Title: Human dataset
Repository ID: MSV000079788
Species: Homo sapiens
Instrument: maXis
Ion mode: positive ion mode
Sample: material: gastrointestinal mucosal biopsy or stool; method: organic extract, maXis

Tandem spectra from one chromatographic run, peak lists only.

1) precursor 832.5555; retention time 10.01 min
124.996  5.0
146.980  5.7
163.072  3.7
184.067  100.0
185.071  4.5
186.071  4.9
341.294  9.4
423.231  3.8
506.353  4.8
513.367  3.7
515.287  3.7
561.215  3.9
647.577  6.0
648.572  4.8
648.615  4.2
649.494  13.9
650.511  5.8
651.441  5.6
651.531  3.8
652.562  4.1
653.448  4.3
737.473  4.0
746.488  4.9
762.925  3.8
773.486  8.7
774.497  4.4
775.501  4.3
832.564  6.7

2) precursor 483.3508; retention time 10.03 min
98.988  8.5
109.097  8.3
123.112  8.3
133.102  10.1
137.124  8.4
172.902  8.3
177.086  12.4
179.101  9.7
179.136  9.1
180.950  8.3
185.010  11.1
196.067  9.4
199.043  9.0
225.038  9.5
230.028  9.8
264.261  8.7
282.877  10.4
303.099  10.0
327.099  8.8
340.283  13.4
341.292  22.5
342.314  9.3
373.344  10.0
422.127  8.7
425.359  9.4
441.317  10.4
481.363  10.0
483.351  100.0

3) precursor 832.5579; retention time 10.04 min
99.042  4.1
123.113  3.7
124.073  3.8
146.975  15.9
184.068  100.0
185.074  3.7
186.069  4.5
210.958  3.5
219.133  3.7
309.972  3.5
340.284  4.3
341.293  7.9
407.223  3.7
467.314  3.5
479.359  4.8
502.310  4.5
503.278  3.7
647.580  4.6
649.494  11.1
650.494  6.2
651.510  4.7
652.583  5.5
653.461  3.7
773.488  7.8
774.499  6.4
775.499  5.2
829.687  4.2
832.552  12.0

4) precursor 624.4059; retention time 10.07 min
184.070  2.1
186.957  1.1
229.910  1.0
248.910  1.4
287.933  1.1
288.984  1.2
289.934  2.0
290.919  1.1
311.938  2.0
331.944  1.3
351.950  1.2
352.925  1.3
393.960  3.2
413.967  2.9
415.962  1.7
439.399  2.6
440.405  1.7
455.976  3.1
457.977  2.0
475.982  3.9
477.977  4.2
539.991  12.3
540.993  1.6
541.990  1.5
558.001  5.0
559.004  1.2
602.004  1.1
622.014  100.0

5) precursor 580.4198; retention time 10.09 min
95.082  10.2
109.098  9.6
116.924  12.8
121.100  13.0
155.006  16.0
170.016  12.5
173.018  9.8
198.052  16.3
209.112  11.6
239.233  10.0
241.007  11.2
264.255  11.5
313.142  9.6
340.186  10.5
351.680  10.7
397.362  13.8
408.412  20.1
409.411  17.8
439.402  100.0
440.408  37.3
440.461  10.5
441.471  9.8
442.415  20.1
479.395  10.3
519.371  13.0
532.477  10.3
578.506  21.5
580.417  15.1

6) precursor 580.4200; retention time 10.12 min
95.084  12.2
100.072  11.1
106.047  10.2
116.995  10.4
125.090  9.7
135.113  10.4
155.009  10.2
184.071  21.7
188.003  10.6
198.007  9.9
198.049  9.5
219.197  9.9
239.231  11.3
258.074  11.7
267.262  15.9
278.130  11.3
293.886  11.0
300.127  11.1
310.166  9.9
367.180  11.7
381.894  11.8
408.415  23.5
409.413  11.8
439.404  100.0
440.405  60.4
441.414  10.2
506.353  10.6
577.502  17.7

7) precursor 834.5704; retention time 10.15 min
124.998  3.1
146.978  10.5
184.068  100.0
185.071  10.3
216.051  2.8
222.085  3.0
341.295  3.4
578.387  2.8
627.518  5.0
649.496  5.9
650.504  3.6
651.516  8.3
652.450  3.2
652.518  3.5
652.596  3.1
653.461  6.7
653.522  5.1
657.494  4.0
746.480  4.6
773.493  5.6
774.486  3.7
775.416  3.2
775.509  5.7
776.494  2.9
777.454  4.2
777.572  4.4
832.561  11.5
834.574  15.1

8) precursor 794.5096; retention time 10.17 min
124.995  2.4
146.977  3.6
184.068  100.0
185.070  12.8
186.073  3.0
589.466  1.0
611.448  30.6
612.451  13.2
613.458  4.5
614.462  1.3
655.548  1.2
703.453  1.5
735.437  20.1
736.438  9.9
737.447  2.9
757.538  2.2
794.508  9.6

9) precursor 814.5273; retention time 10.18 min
124.997  2.4
146.977  12.1
184.068  100.0
185.071  6.6
304.084  3.8
376.103  2.9
388.175  4.9
441.225  2.1
500.297  3.2
541.371  10.9
542.375  4.9
611.447  4.2
612.453  2.6
629.458  10.5
629.529  2.3
630.461  5.3
665.361  12.9
666.363  4.3
696.439  2.2
724.432  16.2
725.434  9.8
726.437  2.5
753.444  4.6
754.452  2.1
810.574  2.5
811.573  3.3
812.519  4.9
812.590  2.1

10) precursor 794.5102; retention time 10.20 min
124.995  2.2
146.977  6.1
184.068  100.0
185.071  12.2
186.072  3.3
277.207  1.3
479.206  1.3
611.448  52.6
612.451  20.6
613.458  6.2
655.551  1.6
702.449  1.2
735.438  31.8
736.441  15.5
737.446  5.1
756.530  1.0
757.535  2.1
794.510  15.7

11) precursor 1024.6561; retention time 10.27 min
184.070  3.6
211.201  3.2
247.240  3.2
252.265  7.9
256.261  6.7
264.262  100.0
265.265  20.0
266.270  2.7
282.273  14.3
283.284  3.7
490.482  3.5
502.486  21.3
503.493  9.7
504.500  5.1
520.498  99.2
521.501  41.6
521.579  3.3
522.503  10.9
539.506  4.0
682.546  6.3
683.557  3.3
684.552  3.1
844.600  9.5
845.610  5.3
846.602  3.4
1006.642  8.7
1007.649  6.8
1008.648  2.7

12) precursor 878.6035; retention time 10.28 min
135.116  5.0
184.070  54.7
185.075  9.8
186.076  6.7
252.261  32.7
264.262  100.0
265.266  25.6
266.266  10.5
272.250  15.3
273.248  6.1
282.275  22.2
283.275  4.4
506.482  15.5
507.495  6.7
518.479  57.5
519.484  29.8
520.490  7.7
536.492  67.4
537.496  17.2
538.502  10.1
556.518  6.9
559.990  4.4
697.484  5.3
698.537  9.2
699.541  5.3
809.570  5.8
860.590  7.9
861.603  7.0

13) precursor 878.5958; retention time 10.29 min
145.044  4.7
184.067  42.3
247.234  6.0
252.259  20.7
253.262  14.1
264.261  100.0
265.263  33.7
272.248  10.6
282.270  13.5
283.273  7.4
300.281  3.4
341.289  5.1
502.317  6.6
506.479  22.2
507.484  8.7
518.478  45.3
518.565  4.6
519.478  19.5
520.486  8.0
536.489  41.6
537.490  16.1
538.497  6.5
556.521  5.0
698.532  10.1
699.534  7.6
700.545  4.5
860.585  8.5
861.580  5.2

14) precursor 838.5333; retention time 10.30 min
146.977  10.8
184.067  100.0
185.065  13.4
245.004  5.3
341.292  6.7
567.383  6.1
577.510  5.5
579.518  11.2
580.525  6.7
653.451  14.1
654.590  6.0
655.472  11.2
655.548  7.9
656.476  8.0
657.491  10.3
691.376  7.0
692.381  5.9
749.453  7.1
750.450  11.8
751.450  7.3
777.447  6.2
779.469  10.3
780.452  4.7
781.479  8.3
834.566  5.8
836.513  8.4
836.580  9.4
838.536  12.8

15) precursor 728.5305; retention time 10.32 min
91.052  6.2
95.079  6.7
109.096  9.4
121.096  7.3
135.113  9.3
137.127  7.1
147.108  7.0
161.125  6.1
163.141  7.6
184.066  39.0
277.207  8.1
292.288  6.9
294.301  15.8
305.278  6.4
306.267  9.1
307.287  15.2
337.260  100.0
338.266  17.1
339.275  65.4
339.317  6.8
340.278  18.2
390.264  19.3
392.275  16.7
393.281  7.8
589.455  6.9
589.539  6.6
590.460  13.3
591.514  10.9

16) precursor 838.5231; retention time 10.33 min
124.995  6.0
146.977  11.4
184.065  100.0
526.311  6.2
565.362  5.9
567.381  8.6
568.385  6.4
579.512  21.3
637.453  9.1
653.446  6.5
653.521  7.0
654.443  6.4
654.531  6.1
655.464  16.9
655.539  7.3
656.461  10.1
689.347  8.5
690.358  8.7
691.374  14.6
692.375  8.9
748.437  14.9
749.427  6.3
750.439  23.9
751.444  9.0
779.454  7.2
780.454  7.7
836.577  6.3
838.521  10.7

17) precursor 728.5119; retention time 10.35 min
97.093  10.7
105.066  4.7
109.094  14.5
121.093  7.9
123.109  5.8
137.123  6.4
139.103  5.6
149.123  7.7
155.002  7.4
161.119  5.5
163.136  8.7
184.061  39.8
265.233  4.5
294.298  9.0
295.303  4.5
305.268  8.6
307.280  16.9
308.276  7.3
337.252  100.0
338.255  23.6
339.266  64.4
340.270  20.9
341.270  6.0
390.252  9.0
392.270  21.6
587.503  8.2
588.505  4.9
589.436  4.9

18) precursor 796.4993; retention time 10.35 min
105.060  1.2
124.990  3.3
146.971  6.7
162.946  1.4
184.061  100.0
185.064  7.8
186.063  1.4
222.073  1.1
478.297  1.2
508.359  1.1
589.440  1.2
592.501  1.5
599.477  1.2
611.425  12.0
612.427  9.3
613.439  1.7
655.523  4.3
656.526  1.9
657.527  1.8
735.407  11.2
736.413  8.2
737.421  1.5
738.458  1.3
749.458  1.9
782.520  2.0
786.554  1.4
794.479  6.7
796.505  4.3

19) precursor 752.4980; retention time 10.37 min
95.077  6.6
105.059  8.4
107.077  7.2
119.075  5.1
133.089  4.9
135.107  5.0
147.107  7.0
149.081  4.7
157.087  4.8
184.058  64.4
185.063  7.2
185.119  6.1
189.111  5.5
203.164  10.2
204.168  7.2
269.203  8.4
294.292  8.4
295.298  5.6
307.274  12.7
310.286  4.8
330.252  6.7
361.243  100.0
362.247  19.7
392.261  31.2
578.472  5.3
611.489  7.2
613.506  23.2
614.505  5.9

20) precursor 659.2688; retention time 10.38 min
106.067  1.5
123.062  1.5
130.035  1.5
163.096  1.5
180.073  1.9
181.144  1.6
184.063  2.2
185.065  1.8
204.067  1.5
209.017  1.5
215.005  1.7
243.158  1.8
264.249  2.8
276.070  1.9
289.875  1.6
326.320  1.5
327.197  1.5
337.152  1.6
351.217  1.7
355.162  1.6
368.390  1.6
373.163  1.6
379.166  1.6
391.153  1.5
422.791  1.7
545.042  1.8
657.411  2.3
659.270  100.0

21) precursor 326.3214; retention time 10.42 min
100.074  5.6
103.067  6.1
105.073  5.5
109.096  7.5
115.104  6.5
123.108  6.4
131.113  7.4
135.036  5.7
144.123  6.5
145.063  6.2
145.122  8.6
160.133  5.8
172.156  5.7
175.876  6.1
179.163  6.3
181.166  6.1
209.185  5.9
215.197  6.1
247.229  6.4
256.108  6.7
256.246  52.7
257.251  8.8
259.729  6.7
267.255  6.2
285.287  5.7
286.264  6.5
324.223  5.7
326.323  100.0

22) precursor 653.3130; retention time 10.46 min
114.058  4.0
121.020  4.4
161.029  12.7
161.087  4.0
175.077  5.0
184.064  5.2
185.028  5.0
185.066  5.0
198.128  4.3
218.145  4.5
225.056  4.2
227.073  4.2
228.846  4.1
279.100  4.0
281.117  10.9
293.119  5.4
311.130  6.0
341.279  4.4
353.178  6.0
367.190  9.5
368.194  5.7
385.200  4.7
386.198  5.0
392.229  4.0
447.154  8.2
581.258  4.9
597.245  14.0
653.314  100.0

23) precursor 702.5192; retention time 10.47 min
111.109  2.6
124.993  5.1
135.118  2.8
137.126  4.2
149.126  2.5
183.204  4.8
184.066  100.0
184.118  2.7
185.072  3.7
198.187  2.8
265.238  3.6
279.258  7.3
311.247  2.7
313.260  6.5
314.267  6.5
329.154  2.5
339.277  29.0
340.284  6.2
364.248  4.7
390.265  4.1
394.171  3.3
438.276  4.8
439.125  4.4
561.501  5.1
563.517  13.7
564.522  7.1
646.285  2.8
654.327  3.1

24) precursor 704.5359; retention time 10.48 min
97.096  3.5
111.113  3.7
155.983  2.9
166.063  4.6
184.066  100.0
184.097  3.5
185.067  3.0
186.072  5.0
266.270  2.7
279.264  4.4
280.258  2.9
281.263  4.0
292.294  3.4
308.289  4.1
312.251  2.8
313.259  11.3
314.266  6.1
339.276  20.0
340.279  7.1
364.248  4.2
390.260  5.5
393.166  4.4
439.129  4.0
561.501  3.6
563.519  20.0
564.524  6.1
685.539  2.9
702.483  3.8

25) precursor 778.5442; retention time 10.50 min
146.976  18.3
147.112  2.4
164.004  4.0
184.066  100.0
185.067  11.5
186.070  7.2
197.036  2.5
264.259  5.0
294.301  3.4
307.286  2.9
308.289  2.7
387.276  10.1
388.277  7.4
389.286  4.1
392.280  6.8
451.360  2.4
520.488  4.3
577.495  5.0
591.513  11.6
592.507  2.9
597.465  6.2
599.480  4.7
634.501  2.5
639.548  4.7
721.453  5.9
723.466  5.6
775.565  2.6
776.538  3.5

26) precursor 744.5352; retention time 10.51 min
105.063  2.4
109.099  2.4
123.114  3.2
138.051  3.2
145.096  2.3
161.123  2.2
184.068  100.0
185.073  5.9
186.076  2.1
204.081  2.4
247.232  3.0
252.261  2.1
264.260  9.6
265.253  5.3
267.261  2.4
306.271  3.2
308.283  2.4
310.301  2.3
337.264  4.5
338.263  2.5
339.280  4.3
537.523  2.8
563.530  2.4
601.503  3.5
603.519  42.3
604.520  21.3
605.526  8.2
742.542  3.8

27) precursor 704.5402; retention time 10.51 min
95.081  5.8
97.097  5.8
105.076  4.2
111.110  5.4
124.997  6.6
135.111  5.6
149.130  4.6
155.003  5.0
184.068  100.0
185.067  5.0
195.169  4.0
241.074  4.1
257.242  4.2
265.252  4.9
266.280  6.6
282.273  10.7
307.286  4.4
311.257  5.0
313.261  17.9
314.272  4.1
339.279  30.7
340.283  8.9
364.250  13.1
392.294  8.5
394.172  6.5
563.523  17.4
564.529  6.8
565.536  4.7

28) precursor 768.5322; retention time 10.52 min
119.082  4.5
124.995  5.0
129.065  4.1
146.975  7.5
164.004  4.4
167.174  3.4
184.068  100.0
185.071  4.2
203.186  3.7
263.228  4.8
264.261  4.6
267.264  3.9
330.268  3.8
332.289  4.1
339.276  3.5
341.294  14.2
361.263  3.4
389.294  5.1
587.482  4.6
603.495  3.5
627.519  15.3
628.521  5.2
629.533  21.6
630.542  8.6
711.461  3.4
711.510  3.9
711.565  4.1
766.550  3.4

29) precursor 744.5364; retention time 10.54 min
109.097  3.6
121.095  5.6
124.994  5.6
135.111  4.8
149.132  4.8
179.029  3.5
184.068  100.0
185.072  5.8
186.069  6.7
217.184  4.0
263.233  4.5
264.268  4.3
265.247  4.3
267.258  5.2
298.079  4.3
306.261  3.5
310.306  3.5
316.093  6.1
337.261  3.5
339.283  5.8
341.292  4.0
558.487  3.9
603.519  57.4
604.521  22.6
605.530  13.5
606.539  3.4
683.483  8.2
684.491  4.0

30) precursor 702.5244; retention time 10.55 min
95.081  6.1
98.980  6.5
121.098  9.7
127.144  4.2
136.117  5.5
137.127  5.5
155.003  5.8
184.067  100.0
185.071  4.3
257.241  4.0
279.260  7.0
282.272  11.2
308.294  4.5
313.267  10.0
339.280  33.7
340.282  8.6
341.295  4.7
360.311  9.7
361.320  15.4
362.316  4.3
363.237  4.1
364.250  9.0
390.272  6.0
439.345  4.0
562.514  5.6
563.525  18.1
564.446  5.1
564.529  9.6

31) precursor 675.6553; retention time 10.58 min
95.083  2.6
109.096  3.7
111.113  4.0
114.087  4.1
121.096  2.9
128.102  3.2
135.112  6.0
139.106  3.2
142.117  3.1
149.127  5.3
156.133  3.4
163.142  5.2
167.136  2.7
170.147  3.0
177.157  3.5
184.164  2.7
198.178  4.2
226.208  3.4
240.224  3.4
254.239  3.2
268.254  2.7
282.270  3.6
303.294  14.7
304.298  3.4
321.304  24.4
322.307  5.7
338.331  100.0
339.334  22.2

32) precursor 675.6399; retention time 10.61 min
95.079  4.2
109.094  5.4
111.110  4.8
114.084  4.2
121.093  4.6
123.109  3.6
125.088  3.8
135.109  8.6
142.115  5.0
149.124  8.8
156.129  6.5
163.139  5.2
170.143  4.1
177.154  3.5
184.063  4.4
184.158  3.6
191.169  3.3
212.187  5.5
226.204  3.5
240.217  3.5
254.232  3.2
282.264  4.6
303.288  15.4
304.290  3.9
321.297  27.2
322.301  8.7
338.323  100.0
339.325  27.4

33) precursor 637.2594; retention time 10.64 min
147.105  2.0
175.004  2.4
184.059  13.4
197.117  3.5
206.984  1.8
213.051  2.2
215.128  2.2
239.029  2.3
240.035  1.7
253.181  1.9
264.247  3.4
265.254  1.7
271.183  2.3
287.114  2.3
299.115  2.0
300.237  1.7
301.119  1.8
313.099  2.6
351.143  2.1
351.201  1.7
449.116  30.3
450.120  4.8
451.122  2.2
453.400  3.5
525.134  3.8
581.206  12.6
582.202  6.3
637.259  100.0

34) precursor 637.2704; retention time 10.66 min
126.044  4.9
133.098  2.5
140.061  2.6
145.092  2.4
147.108  3.8
159.072  3.1
184.063  13.8
185.064  3.7
201.143  2.6
204.074  4.5
209.109  2.4
215.131  4.6
227.033  3.0
239.031  5.3
264.255  6.6
269.114  2.4
271.192  3.1
283.095  5.5
301.118  3.1
313.188  2.4
336.997  2.8
449.125  32.2
450.129  11.1
453.399  5.2
525.142  2.5
581.210  6.9
582.214  2.5
637.270  100.0

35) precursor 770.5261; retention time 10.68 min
111.109  2.2
121.093  2.1
123.109  1.9
124.993  2.5
146.972  3.9
184.063  100.0
185.066  3.8
189.157  1.9
194.990  2.1
204.075  1.8
267.257  2.3
330.255  2.2
335.238  2.6
339.270  2.7
341.285  10.7
342.290  2.2
367.263  1.9
389.283  4.3
587.466  4.3
599.452  1.9
603.490  2.2
627.502  9.0
628.507  4.3
629.515  12.3
630.515  7.0
711.462  2.3
768.538  2.4
770.521  3.5

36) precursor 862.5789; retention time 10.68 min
109.093  7.8
146.973  6.6
184.062  74.5
185.064  15.3
186.072  8.3
247.227  8.4
252.254  9.3
256.246  7.8
264.253  100.0
265.255  11.7
267.992  8.1
282.260  17.7
283.003  15.0
283.264  9.0
490.480  6.8
502.468  14.5
503.475  13.1
504.475  13.0
520.478  48.2
520.558  6.5
521.484  20.2
601.443  6.6
603.495  9.6
605.515  43.6
606.520  12.5
682.526  10.7
844.560  7.1
845.570  10.2

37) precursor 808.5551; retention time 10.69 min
95.080  1.3
104.102  1.1
107.080  1.3
109.096  1.3
121.093  1.2
124.994  3.8
137.128  1.2
146.976  59.7
164.986  1.3
184.066  100.0
185.068  4.5
263.230  1.6
267.258  1.3
465.220  3.1
466.223  1.7
469.246  1.2
502.312  2.0
603.513  15.9
604.515  7.4
605.518  1.8
625.493  33.0
626.497  15.7
627.505  2.9
749.483  31.5
750.483  13.9
751.488  2.6
806.545  1.3
808.554  42.3

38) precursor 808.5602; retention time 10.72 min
123.113  2.4
124.995  2.5
135.113  1.3
146.977  61.6
147.980  1.2
149.125  1.6
164.989  1.2
184.067  100.0
185.069  3.9
267.262  1.4
465.220  4.1
466.229  1.8
469.254  1.5
502.320  1.3
506.339  1.7
524.296  1.7
603.516  15.9
604.522  4.8
605.535  1.8
625.499  32.0
626.502  16.1
627.505  5.2
749.486  30.7
750.489  13.5
750.608  1.2
751.490  3.5
806.543  1.9
808.559  40.9

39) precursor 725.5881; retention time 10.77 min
121.103  1.4
146.987  24.1
149.137  1.8
163.161  1.4
184.081  16.1
185.084  2.7
186.086  2.2
265.264  1.6
280.271  2.0
307.307  1.7
337.286  12.0
338.293  2.2
339.303  7.1
390.293  1.7
392.308  2.3
502.520  4.5
503.525  1.3
512.504  1.2
520.525  3.9
542.513  100.0
543.517  36.5
544.522  5.8
545.530  1.4
587.565  2.2
666.512  64.7
667.514  30.3
668.518  8.4
725.588  41.4

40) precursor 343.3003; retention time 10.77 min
45.039  2.4
82.888  2.1
96.085  6.3
98.984  2.2
99.013  2.4
102.093  2.2
104.109  4.6
108.084  2.0
109.101  2.0
121.109  2.2
125.004  28.8
126.010  2.1
137.011  2.7
166.069  4.9
184.081  100.0
185.081  5.1
186.084  4.0
194.229  2.4
229.152  2.4
240.918  2.4
252.274  2.5
256.273  5.2
257.275  2.2
264.244  2.7
264.279  47.0
265.281  11.8
266.329  2.5
277.069  2.0

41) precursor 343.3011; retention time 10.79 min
59.909  1.6
91.064  1.7
93.074  1.7
94.065  1.6
96.084  2.1
98.987  5.0
108.875  1.8
121.104  3.4
122.130  1.9
125.004  23.6
126.005  1.6
135.121  2.1
166.071  3.0
168.094  1.8
183.997  1.8
184.081  100.0
185.082  5.6
186.085  2.8
187.103  1.7
194.201  1.5
198.973  1.6
251.265  1.7
256.273  5.0
257.273  2.1
264.280  60.0
265.281  15.0
266.288  2.7
292.174  1.6

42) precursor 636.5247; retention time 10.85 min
97.044  3.5
98.988  2.8
104.111  29.0
109.101  2.7
125.004  9.9
129.025  3.3
144.073  3.8
146.044  3.1
183.912  3.9
184.081  100.0
185.086  9.2
186.085  4.1
199.042  2.8
215.152  3.5
236.255  3.2
258.122  8.3
261.004  2.8
264.282  4.1
366.330  2.8
378.115  3.1
379.190  2.9
407.261  2.9
453.452  3.1
596.404  2.8
597.375  2.8
598.352  3.2
618.517  10.2
636.524  37.5

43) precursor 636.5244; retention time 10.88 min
97.106  3.3
98.988  4.8
99.121  2.7
104.112  26.5
105.115  3.1
133.103  2.7
146.080  3.1
152.068  3.1
153.200  3.2
169.997  3.1
173.027  3.6
184.081  100.0
185.082  3.8
201.025  3.3
216.069  3.1
224.256  2.9
258.119  4.6
282.279  3.2
320.242  2.9
365.128  3.4
372.254  2.9
380.271  2.9
453.453  3.0
454.460  7.3
543.214  2.8
618.513  4.1
633.555  4.2
636.526  33.7

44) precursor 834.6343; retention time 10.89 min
123.123  7.5
125.005  9.0
146.989  42.0
184.081  100.0
185.082  8.1
469.296  5.3
491.277  5.7
575.528  6.4
579.559  5.1
627.572  5.3
629.582  8.7
630.584  5.0
647.634  5.0
649.541  6.8
650.549  6.9
650.610  7.2
651.561  25.6
653.498  5.5
773.540  11.3
774.549  6.8
774.609  9.4
775.562  13.6
776.566  12.7
776.617  7.1
777.569  6.7
778.637  7.9
832.614  8.8
834.630  25.8

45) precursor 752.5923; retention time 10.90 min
107.088  3.3
109.108  5.3
117.072  3.2
119.092  2.9
121.105  3.0
129.059  3.8
131.090  5.5
133.108  4.0
135.123  3.0
164.015  2.9
184.081  100.0
185.084  12.4
185.143  4.4
186.085  4.7
203.189  5.9
294.327  5.2
307.314  3.8
313.288  2.8
330.293  3.6
361.289  35.0
362.292  9.4
367.298  3.3
392.310  8.7
393.315  3.8
603.556  2.9
613.575  8.0
614.584  4.0
666.520  3.1

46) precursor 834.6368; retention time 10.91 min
125.008  4.2
146.988  31.7
184.081  100.0
185.087  10.3
280.269  4.1
319.314  4.5
341.324  4.5
524.407  4.5
575.530  8.6
577.548  4.4
629.582  12.0
630.587  6.8
647.625  4.4
649.549  12.0
649.612  4.4
650.547  11.3
651.559  40.3
652.570  11.6
653.563  5.2
654.644  8.8
773.549  10.1
774.553  4.5
775.553  15.6
776.565  15.7
777.558  5.1
778.637  5.9
832.617  6.5
834.639  42.8

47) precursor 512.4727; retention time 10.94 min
113.033  9.7
124.087  8.0
138.056  14.3
144.106  12.4
145.107  10.9
151.120  8.7
162.948  8.6
165.163  8.4
169.025  9.4
169.941  8.0
172.916  8.3
184.020  8.0
184.073  16.9
193.129  9.5
198.884  7.7
212.061  10.6
215.144  8.3
263.246  8.3
333.353  9.2
337.248  11.3
411.109  8.6
430.263  8.1
431.358  12.2
441.343  9.5
452.343  9.4
453.393  21.7
467.425  7.7
512.472  100.0

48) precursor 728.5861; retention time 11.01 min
95.089  3.9
104.109  4.7
125.005  3.8
135.120  2.7
137.135  3.0
146.987  6.7
155.014  2.7
184.080  100.0
185.083  6.9
294.324  2.6
306.293  3.3
307.312  3.9
337.285  34.5
338.290  10.5
339.301  18.7
390.292  5.8
392.306  6.4
393.308  3.4
502.517  2.6
542.509  20.3
543.515  11.2
544.519  5.2
589.577  3.4
666.510  14.6
667.506  11.1
668.516  3.2
725.583  7.1
726.588  6.2

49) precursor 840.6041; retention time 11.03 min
125.001  7.8
146.986  5.5
184.080  100.0
185.081  6.1
208.006  4.2
569.440  8.1
577.548  3.6
578.551  4.9
579.554  10.5
580.555  6.8
653.572  3.9
654.651  4.0
655.517  5.9
655.591  14.5
655.671  3.5
656.596  8.5
657.527  12.6
657.597  5.4
693.434  9.1
694.440  5.3
752.513  15.2
753.518  8.4
764.519  3.7
779.503  3.9
781.539  5.5
836.656  5.4
838.597  4.3
840.603  6.0

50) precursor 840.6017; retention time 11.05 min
125.004  8.9
146.987  12.9
184.079  100.0
185.081  8.1
376.124  6.1
388.203  6.0
569.435  11.7
579.549  13.9
580.550  7.0
639.514  5.7
653.567  6.8
655.504  6.9
655.588  14.8
656.591  14.7
657.529  15.6
657.576  5.3
658.534  7.2
693.434  23.5
752.508  21.1
753.512  10.7
763.511  6.6
764.513  5.3
781.531  6.9
782.526  5.5
822.628  5.3
837.638  5.1
838.680  5.0
840.602  8.6

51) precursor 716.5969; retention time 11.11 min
123.121  2.8
125.005  3.5
149.139  2.6
184.081  84.7
247.252  3.2
252.280  22.5
253.284  4.4
264.281  100.0
264.324  3.7
265.283  15.8
266.291  3.6
272.267  5.8
282.291  16.5
283.297  3.6
339.303  5.1
506.520  5.8
507.517  2.9
518.516  21.3
519.521  8.7
520.531  3.8
536.527  11.2
537.536  4.0
538.543  3.8
575.532  5.7
576.536  3.6
577.543  8.3
698.587  4.2
699.590  3.1
